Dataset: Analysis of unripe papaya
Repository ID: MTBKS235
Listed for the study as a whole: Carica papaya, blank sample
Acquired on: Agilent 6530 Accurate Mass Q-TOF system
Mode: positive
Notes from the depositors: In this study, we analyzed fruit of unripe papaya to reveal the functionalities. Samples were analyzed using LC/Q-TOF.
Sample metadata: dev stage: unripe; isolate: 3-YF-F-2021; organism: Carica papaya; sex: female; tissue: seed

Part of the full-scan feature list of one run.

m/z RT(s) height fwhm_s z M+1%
449.326 1931 1.2e3 7 - -
228.196 1931 2.5e3 3 - -
59.056 1931 1.4e3 6 - -
279.157 1932 2.7e3 12 - -
270.168 1932 1.5e3 11 - -
269.244 1932 1.2e3 4 - -
207.163 1933 1.2e3 13 - -
529.388 1934 1.1e3 4 - -
230.244 1934 1.2e3 3 - -
149.022 1935 1.9e3 2 - -
114.090 1936 2.2e3 73 - -
378.246 1937 1.5e3 5 - -
383.202 1937 1.7e3 6 1 28
117.091 1937 1.5e3 29 - -
507.364 1938 1.4e3 7 2 45
158.082 1938 1.2e3 9 - -
361.218 1938 3.1e3 6 - -
405.298 1938 1.2e3 22 - -
59.056 1939 1.5e3 9 - -
228.195 1939 2.3e3 9 - -
59.053 1939 1.4e3 2 - -
279.227 1939 1.3e3 2 - -
172.096 1940 2.3e3 25 - -
284.328 1940 1.2e3 12 - -
505.217 1940 1.4e3 5 - -
563.270 1941 1.2e3 4 - -
420.314 1941 1.8e3 10 - -
468.385 1941 1.2e3 24 - -
130.050 1942 1.8e3 10 - -
427.311 1944 1.1e3 6 - -
103.955 1944 1.2e3 28 - -
342.394 1944 1.2e3 5 - -
343.156 1945 1.4e3 3 - -
270.168 1945 1.6e3 6 - -
485.352 1946 1.9e3 2 - -
230.244 1946 1.2e3 14 - -
485.358 1948 1.4e3 9 - -
284.326 1949 1.1e3 2 - -
317.110 1950 1.3e3 1 - -
281.165 1950 1.6e3 6 - -
